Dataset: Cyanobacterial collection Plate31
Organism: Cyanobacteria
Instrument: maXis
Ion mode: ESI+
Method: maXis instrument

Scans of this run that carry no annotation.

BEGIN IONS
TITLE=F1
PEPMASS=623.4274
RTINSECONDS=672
105.071 3
159.121 2
169.096 3
257.122 3
311.295 3
330.002 3
347.216 3
368.944 3
369.204 81
370.207 33
371.211 5
381.392 3
620.462 4
621.406 2
621.454 4
623.429 100
END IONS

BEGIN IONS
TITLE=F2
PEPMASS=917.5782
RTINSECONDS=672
311.926 6
321.173 5
357.200 6
477.263 5
481.267 9
503.245 16
521.260 8
522.248 7
552.275 13
553.262 10
565.240 18
566.243 10
579.265 35
580.267 26
606.247 15
607.259 29
608.258 10
609.264 7
639.279 20
640.286 18
641.290 9
783.300 6
857.566 9
858.565 12
859.570 7
885.560 17
886.524 8
917.577 100
END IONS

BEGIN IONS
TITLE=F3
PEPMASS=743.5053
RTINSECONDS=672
131.080 6
175.148 6
210.018 6
251.173 6
299.156 5
302.231 6
350.138 6
361.161 6
371.177 5
376.178 8
378.896 7
437.160 6
449.197 7
463.231 6
469.314 8
521.338 7
569.409 7
570.424 9
607.357 5
611.312 5
655.461 8
662.519 6
679.431 9
680.428 8
739.571 7
741.502 17
741.575 9
743.507 100
END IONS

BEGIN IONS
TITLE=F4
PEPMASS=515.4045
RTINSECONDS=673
55.902 10
128.965 12
146.119 8
174.940 8
181.978 10
193.120 61
194.118 9
207.915 7
226.956 7
229.965 8
237.109 66
238.110 11
242.921 8
248.916 7
277.147 9
279.979 8
318.800 7
336.804 7
384.203 8
403.352 9
439.360 7
453.790 7
471.405 8
484.434 10
500.336 9
512.460 7
513.213 8
515.405 100
END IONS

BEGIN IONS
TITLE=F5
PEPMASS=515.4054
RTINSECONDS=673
122.064 9
183.096 7
193.121 61
194.121 7
226.957 9
236.799 7
237.111 78
238.115 16
242.929 8
243.941 9
263.156 6
277.142 6
305.157 8
311.932 7
381.297 11
406.330 7
425.331 6
437.987 7
444.799 6
447.940 7
453.797 8
471.413 7
472.665 7
477.193 7
512.319 7
512.373 7
513.354 10
515.405 100
END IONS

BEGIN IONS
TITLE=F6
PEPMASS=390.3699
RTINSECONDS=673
79.964 7
103.961 9
149.117 5
180.993 5
184.895 5
213.161 6
236.132 5
295.360 5
321.145 5
342.835 5
352.281 5
373.203 5
388.215 6
388.345 5
390.367 100
END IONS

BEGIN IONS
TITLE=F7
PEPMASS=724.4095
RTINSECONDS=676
52.034 9
125.035 9
129.046 10
166.128 9
235.103 12
253.877 10
293.099 10
329.192 10
338.194 9
349.103 11
364.926 9
389.786 10
417.101 9
468.170 57
469.158 13
470.168 29
471.158 21
471.203 10
492.316 9
654.452 13
657.451 30
658.461 10
685.421 31
686.439 15
721.485 11
721.571 15
722.445 13
724.408 100
END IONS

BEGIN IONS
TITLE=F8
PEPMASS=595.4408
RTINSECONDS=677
109.063 38
123.943 39
131.085 39
134.096 51
158.964 46
174.853 45
226.949 49
231.107 39
252.875 43
278.217 49
315.173 45
322.864 48
337.185 54
339.191 52
339.260 39
340.191 42
341.194 39
343.225 69
369.216 98
370.217 46
388.004 41
422.799 39
453.306 39
494.566 43
497.273 61
520.838 53
553.366 39
593.429 100
END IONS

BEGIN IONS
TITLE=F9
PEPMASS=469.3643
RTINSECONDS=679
116.055 6
135.060 7
157.947 5
172.113 6
174.109 5
190.120 7
199.051 6
200.952 6
203.030 6
242.284 6
252.868 6
257.290 6
258.041 6
269.315 7
275.762 6
285.110 7
318.788 7
323.342 5
352.314 7
367.221 5
444.924 5
460.221 5
466.353 6
466.433 8
466.533 100
467.343 5
467.538 46
469.364 86
END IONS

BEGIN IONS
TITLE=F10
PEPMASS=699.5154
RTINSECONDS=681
95.086 7
158.961 20
170.880 8
185.128 7
226.212 7
226.949 21
245.139 8
275.156 7
347.229 7
348.253 7
350.098 8
369.201 9
371.245 7
419.219 7
430.912 27
447.265 21
448.271 17
449.273 7
498.900 8
614.451 8
696.471 13
696.518 9
696.645 7
697.449 10
697.470 14
697.487 12
697.529 7
699.512 100
END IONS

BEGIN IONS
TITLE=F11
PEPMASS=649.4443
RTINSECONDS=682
97.065 6
175.958 5
187.038 5
194.071 5
230.786 5
267.266 5
293.226 5
302.171 5
315.203 8
340.194 5
347.225 8
362.927 8
366.256 6
369.204 100
370.209 16
371.215 10
379.915 5
456.838 5
470.176 5
518.777 5
592.813 5
606.924 5
607.503 5
645.466 8
646.472 10
647.445 10
647.462 12
649.442 80
END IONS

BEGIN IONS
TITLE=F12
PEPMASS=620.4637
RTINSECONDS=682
105.070 3
155.042 4
158.970 3
187.027 4
209.107 3
216.138 3
229.153 3
295.165 4
316.221 4
340.341 4
341.201 4
361.270 4
366.246 9
369.203 13
398.323 3
437.796 4
472.825 4
483.343 4
519.366 6
549.584 3
581.413 4
583.489 4
589.020 3
617.431 10
617.452 5
617.469 4
618.402 4
620.463 100
END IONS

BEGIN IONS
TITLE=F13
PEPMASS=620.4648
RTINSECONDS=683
119.092 4
142.056 3
191.102 4
226.974 3
245.143 3
263.130 5
301.204 3
311.296 6
316.275 5
335.275 4
340.362 6
367.246 7
368.268 4
369.202 14
397.220 3
430.242 5
477.503 4
481.311 5
519.344 6
519.376 7
520.359 5
552.542 4
566.893 3
603.469 4
617.422 8
618.422 6
618.923 4
620.469 100
END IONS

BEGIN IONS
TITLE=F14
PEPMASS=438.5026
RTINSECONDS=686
158.960 6
167.047 7
180.084 9
185.894 6
186.230 10
216.261 7
216.917 6
292.981 5
311.163 6
363.311 5
372.168 5
423.170 8
431.175 8
432.821 6
438.503 100
END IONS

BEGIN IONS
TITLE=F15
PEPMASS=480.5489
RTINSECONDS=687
107.966 5
158.954 6
200.131 6
204.192 5
215.203 5
218.947 5
226.947 6
228.262 5
233.083 5
242.288 5
243.932 4
254.282 6
256.297 10
265.920 5
284.288 6
285.336 5
305.362 4
310.314 5
347.190 4
372.169 5
385.291 5
392.024 5
411.312 5
413.248 6
465.518 7
477.396 4
477.909 4
480.548 100
END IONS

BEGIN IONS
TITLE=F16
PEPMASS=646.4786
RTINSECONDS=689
121.105 7
158.977 7
186.896 7
211.051 7
215.139 7
228.088 8
239.098 6
320.867 8
329.206 7
366.240 10
367.252 7
369.202 16
370.204 8
372.179 7
388.325 7
409.860 6
413.219 6
487.908 7
513.338 6
559.393 6
630.485 6
642.936 8
643.455 14
643.470 10
643.507 15
643.596 10
644.434 9
646.480 100
END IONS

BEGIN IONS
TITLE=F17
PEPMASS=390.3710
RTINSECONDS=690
156.804 3
167.034 2
174.111 2
184.892 2
194.942 2
203.107 2
209.170 2
215.048 2
233.232 2
254.984 2
287.147 2
294.034 2
313.928 2
321.170 2
322.252 2
331.173 2
336.833 3
344.750 2
344.828 2
354.076 1
364.898 2
373.241 2
374.927 2
381.472 2
383.761 2
388.236 3
388.396 2
390.370 100
END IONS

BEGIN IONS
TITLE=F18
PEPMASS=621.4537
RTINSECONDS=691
118.121 8
138.944 9
139.035 9
198.869 8
235.126 8
325.292 9
340.359 9
343.229 10
358.204 9
365.260 10
367.252 8
369.206 16
371.202 9
468.352 13
488.768 9
502.255 8
506.215 9
513.207 9
546.508 9
551.334 9
554.455 10
603.418 10
618.433 11
618.474 12
619.455 21
619.526 12
619.749 9
621.455 100
END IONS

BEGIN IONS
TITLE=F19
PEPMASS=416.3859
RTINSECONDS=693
116.045 3
164.069 3
166.995 3
178.115 3
184.014 3
189.810 3
263.112 3
283.023 3
301.195 3
308.943 3
350.146 3
351.253 2
355.379 4
369.221 4
370.181 3
377.257 3
381.817 2
382.139 3
388.817 3
395.256 3
396.670 3
406.180 3
413.218 3
413.285 3
414.266 3
414.377 6
416.383 100
END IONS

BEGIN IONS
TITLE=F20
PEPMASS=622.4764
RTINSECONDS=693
158.958 8
176.079 8
178.822 8
276.164 8
324.222 7
326.239 7
329.244 6
340.360 8
341.359 7
342.209 7
369.203 18
371.212 8
468.357 25
469.367 6
489.904 8
519.350 7
569.426 11
570.891 7
601.052 7
606.554 7
609.282 6
618.840 7
619.394 6
619.465 16
619.506 6
620.429 18
620.470 14
622.473 100
END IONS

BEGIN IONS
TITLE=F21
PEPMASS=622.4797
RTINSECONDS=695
146.119 5
159.965 6
176.074 7
226.945 9
227.127 6
227.965 6
267.171 5
267.985 6
296.020 5
311.283 11
313.308 6
347.220 14
352.909 9
366.183 10
367.179 8
369.197 12
370.221 6
371.196 6
396.957 6
437.971 5
481.825 6
557.419 6
581.509 6
620.417 9
620.464 17
620.884 5
620.933 6
622.480 100
END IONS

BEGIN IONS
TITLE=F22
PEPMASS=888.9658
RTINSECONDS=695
226.944 8
312.076 5
357.316 5
484.937 5
491.242 5
494.330 5
494.566 100
495.567 66
496.575 8
507.275 6
509.314 5
539.220 6
539.256 7
548.242 6
550.256 5
559.230 6
583.194 5
584.935 5
591.233 6
591.265 9
592.323 5
608.270 9
609.263 6
688.430 5
750.517 5
885.596 8
885.662 6
886.610 5
END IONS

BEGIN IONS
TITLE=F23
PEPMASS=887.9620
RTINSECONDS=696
158.962 8
162.104 8
195.123 7
226.952 31
243.939 12
300.938 9
349.248 7
355.198 9
361.255 8
389.106 9
397.184 7
405.216 10
428.803 8
493.256 8
494.566 100
495.571 56
496.572 8
533.258 8
539.236 11
549.225 10
549.279 8
566.931 8
591.243 10
609.271 19
610.281 13
749.511 11
885.512 8
885.569 9
END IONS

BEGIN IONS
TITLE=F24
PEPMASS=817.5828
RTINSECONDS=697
118.125 11
146.114 11
173.070 12
226.953 23
240.896 10
261.116 9
265.969 9
271.135 13
292.191 15
305.178 12
321.862 9
326.061 9
328.199 11
392.280 11
433.243 9
495.756 9
535.272 18
535.633 10
537.274 10
559.246 12
559.495 12
614.444 9
749.503 15
751.531 9
813.565 14
814.560 18
815.570 18
817.574 100
END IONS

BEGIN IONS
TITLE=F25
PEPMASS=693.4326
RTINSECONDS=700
137.136 6
138.023 5
139.054 4
158.965 4
164.007 5
173.070 6
195.156 5
226.955 10
243.212 4
290.964 4
309.207 4
322.170 4
341.193 5
347.193 4
347.227 6
352.789 4
369.202 100
370.204 20
371.204 8
373.872 4
380.241 4
488.779 4
558.389 4
625.445 86
626.442 46
627.450 19
689.463 4
691.456 4
END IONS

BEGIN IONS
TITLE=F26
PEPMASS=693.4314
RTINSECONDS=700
107.960 5
122.099 4
214.124 5
235.130 4
313.696 5
329.235 4
339.868 4
347.228 4
369.204 88
370.202 20
371.208 13
372.231 5
430.910 4
436.452 4
457.118 4
497.193 4
577.417 4
616.221 4
625.116 5
625.443 100
626.448 42
627.448 13
640.297 4
689.506 7
690.170 4
690.518 5
691.464 8
691.515 5
END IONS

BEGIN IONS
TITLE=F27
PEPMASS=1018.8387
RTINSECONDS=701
111.885 9
122.989 8
158.967 7
252.129 8
314.098 8
339.196 8
369.204 91
370.107 9
370.201 33
371.215 11
388.074 7
413.240 12
416.383 7
422.876 8
476.276 10
504.667 8
553.373 10
570.214 8
625.328 8
625.443 100
625.559 8
625.753 8
626.443 50
627.445 8
654.137 9
683.260 7
968.254 9
1015.701 9
END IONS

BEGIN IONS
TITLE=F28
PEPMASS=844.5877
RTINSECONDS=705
158.966 14
159.962 13
161.130 16
165.098 14
200.957 19
226.952 18
279.176 15
319.183 19
388.281 13
432.231 15
460.887 16
503.251 40
533.245 22
548.226 14
555.365 23
565.245 65
566.259 22
566.455 19
571.227 34
573.154 20
578.455 14
613.476 14
711.095 14
711.371 22
758.520 14
841.067 14
842.534 16
844.600 100
END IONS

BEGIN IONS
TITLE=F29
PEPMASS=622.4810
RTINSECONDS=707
215.134 1
226.951 1
311.294 1
366.241 7
367.183 1
367.242 2
369.203 16
370.205 4
620.012 1
620.906 1
622.481 100
END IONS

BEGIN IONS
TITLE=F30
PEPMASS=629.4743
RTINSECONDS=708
117.141 9
131.071 8
153.046 7
157.071 9
158.972 7
207.126 7
212.145 7
218.930 8
235.117 8
244.110 8
258.796 9
259.135 7
284.301 9
323.194 7
345.210 7
369.206 52
370.205 69
371.209 16
374.207 8
376.227 53
388.466 7
403.195 7
533.425 7
574.400 7
598.895 7
625.442 34
626.447 100
627.455 58
END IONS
